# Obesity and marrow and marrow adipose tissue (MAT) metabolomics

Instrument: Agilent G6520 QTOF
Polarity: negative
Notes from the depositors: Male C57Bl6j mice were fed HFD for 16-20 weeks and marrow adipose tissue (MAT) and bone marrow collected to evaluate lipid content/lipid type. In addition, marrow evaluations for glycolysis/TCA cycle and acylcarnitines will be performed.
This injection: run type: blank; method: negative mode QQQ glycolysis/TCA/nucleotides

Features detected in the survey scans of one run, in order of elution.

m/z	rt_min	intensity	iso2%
316.065	12.12	6.6e2	-
396.866	12.14	6.6e2	-
444.243	12.14	5.0e2	-
119.036	12.14	4.6e2	-
176.044	12.14	4.5e2	-
270.900	12.15	6.2e2	-
304.062	12.15	5.6e2	-
116.971	12.17	3.8e2	-
153.870	12.19	4.5e2	-
130.992	12.19	3.2e2	-
331.102	12.20	7.5e2	-
253.217	12.20	7.3e2	-
276.053	12.20	6.7e2	-
661.372	12.20	4.2e2	-
174.839	12.20	3.8e2	-
433.295	12.20	3.5e2	-
635.358	12.22	5.2e2	-
585.347	12.22	5.1e2	-
663.356	12.22	3.5e2	-
261.059	12.23	6.5e2	-
227.202	12.23	6.2e2	-
153.868	12.23	5.6e2	-
94.924	12.23	3.6e2	-
317.100	12.25	5.3e2	-
150.887	12.25	3.8e2	-
460.224	12.25	3.4e2	-
293.891	12.27	4.1e2	-
473.263	12.27	4.0e2	-
484.234	12.27	3.6e2	-
209.935	12.28	6.0e2	-
527.280	12.28	4.9e2	-
174.955	12.30	7.3e2	-
444.245	12.30	5.9e2	-
171.139	12.30	5.3e2	-
303.233	12.30	4.4e2	-
433.296	12.30	3.8e2	-
248.043	12.32	8.0e2	-
370.869	12.32	6.8e2	-
389.127	12.32	4.6e2	-
317.094	12.33	5.9e2	-
176.044	12.33	5.6e2	-
311.906	12.33	5.6e2	-
445.228	12.33	4.7e2	-
250.980	12.35	7.4e2	-
341.032	12.35	6.4e2	-
488.278	12.37	8.1e2	-
490.275	12.37	4.9e2	-
172.841	12.37	4.1e2	-
727.366	12.37	3.4e2	-
585.341	12.38	5.1e2	-
446.238	12.38	4.9e2	-
505.276	12.38	4.1e2	-
331.106	12.42	5.7e2	-
474.237	12.42	4.3e2	-
499.274	12.43	4.5e2	-
500.256	12.43	3.8e2	-
515.283	12.45	7.4e2	-
531.289	12.45	4.8e2	-
380.975	12.45	3.3e2	-
261.060	12.47	5.4e2	-
367.062	12.47	4.9e2	-
671.338	12.47	3.7e2	-
348.877	12.48	7.0e2	-
257.933	12.48	5.8e2	-
517.283	12.48	5.3e2	-
444.237	12.48	5.3e2	-
527.275	12.48	4.2e2	-
529.287	12.50	8.0e2	-
365.891	12.50	5.3e2	-
415.182	12.50	4.7e2	-
341.033	12.52	6.8e2	-
215.033	12.52	4.8e2	-
306.072	12.52	3.8e2	-
585.349	12.52	3.6e2	-
458.223	12.52	3.6e2	-
486.253	12.53	8.3e2	-
517.275	12.53	6.5e2	-
347.091	12.55	7.8e2	-
502.264	12.55	5.0e2	-
372.140	12.55	4.5e2	-
444.244	12.57	7.6e2	-
472.249	12.57	7.3e2	-
253.220	12.57	6.7e2	-
173.958	12.57	6.6e2	-
209.933	12.57	6.2e2	-
530.307	12.57	5.1e2	-
280.236	12.57	3.6e2	-
331.106	12.58	7.1e2	-
360.143	12.58	4.4e2	-
463.269	12.60	6.7e2	-
729.356	12.60	3.4e2	-
444.239	12.62	7.8e2	-
326.022	12.62	7.4e2	-
269.250	12.62	4.9e2	-
174.839	12.62	3.3e2	-
663.347	12.63	6.2e2	-
462.271	12.63	4.6e2	-
516.274	12.63	3.9e2	-
209.937	12.65	5.9e2	-
272.887	12.65	3.5e2	-
316.063	12.67	7.3e2	-
637.346	12.70	3.9e2	-
419.214	12.70	3.6e2	-
396.868	12.72	5.9e2	-
59.014	12.72	3.9e2	-
329.091	12.73	6.9e2	-
198.955	12.73	5.6e2	-
501.269	12.75	8.1e2	-
445.237	12.75	4.0e2	-
543.287	12.75	3.9e2	-
335.902	12.75	3.4e2	-
388.134	12.77	7.5e2	-
471.945	12.77	5.3e2	-
474.239	12.77	5.1e2	-
407.281	12.77	3.4e2	-
280.237	12.77	3.4e2	-
289.098	12.77	3.4e2	-
276.052	12.78	6.6e2	-
241.219	12.78	4.4e2	-
277.148	12.78	4.1e2	-
176.046	12.80	6.1e2	-
341.034	12.80	5.1e2	-
116.972	12.80	4.3e2	-
545.291	12.80	4.1e2	-
294.891	12.80	4.0e2	-
516.282	12.80	3.4e2	-
421.224	12.82	3.8e2	-
347.086	12.83	7.4e2	-
663.350	12.83	4.4e2	-
306.076	12.85	6.5e2	-
488.282	12.88	7.9e2	-
209.932	12.88	6.5e2	-
112.052	12.88	5.3e2	-
445.235	12.88	4.5e2	-
269.247	12.88	4.1e2	-
372.138	12.90	3.7e2	-
252.979	12.90	3.5e2	-
504.289	12.91	5.2e2	-
172.841	12.91	4.8e2	-
130.088	12.93	6.6e2	-
515.288	12.95	7.5e2	-
311.906	12.95	4.8e2	-
174.955	12.96	8.2e2	-
517.279	12.96	5.3e2	-
491.265	12.96	3.3e2	-
331.103	12.98	6.8e2	-
635.357	12.98	5.1e2	-
500.258	12.98	4.3e2	-
388.133	13.00	7.7e2	-
293.891	13.00	5.9e2	-
585.342	13.00	5.8e2	-
415.182	13.00	5.3e2	-
471.259	13.01	5.2e2	-
282.254	13.03	7.4e2	-
276.050	13.03	7.1e2	-
290.907	13.03	6.6e2	-
304.063	13.03	5.3e2	-
92.928	13.03	4.2e2	-
729.361	13.03	3.8e2	-
460.232	13.03	3.5e2	-
396.862	13.05	4.1e2	-
272.891	13.05	3.6e2	-
288.067	13.06	5.6e2	-
528.291	13.06	4.8e2	-
116.973	13.06	4.3e2	-
462.271	13.08	5.2e2	-
637.343	13.08	3.4e2	-
316.065	13.10	7.0e2	-
367.066	13.10	5.6e2	-
261.055	13.10	5.2e2	-
417.013	13.10	3.3e2	-
444.246	13.11	7.2e2	-
317.097	13.11	6.7e2	-
250.980	13.11	6.5e2	-
311.904	13.13	5.8e2	-
291.099	13.13	4.4e2	-
471.945	13.13	3.6e2	-
472.248	13.15	8.0e2	-
515.282	13.15	7.6e2	-
289.912	13.15	7.5e2	-
248.046	13.15	5.6e2	-
389.125	13.15	5.2e2	-
141.016	13.15	4.8e2	-
671.336	13.15	3.7e2	-
330.085	13.15	3.2e2	-
136.892	13.16	7.7e2	-
174.839	13.16	4.0e2	-
326.025	13.18	6.9e2	-
446.239	13.18	4.9e2	-
272.888	13.20	4.8e2	-
241.218	13.21	4.8e2	-
663.345	13.23	6.0e2	-
168.990	13.23	5.5e2	-
303.234	13.23	4.4e2	-
390.131	13.23	3.8e2	-
304.067	13.25	5.3e2	-
119.034	13.26	7.1e2	-
367.886	13.26	4.1e2	-
257.935	13.26	4.1e2	-
248.045	13.28	5.8e2	-
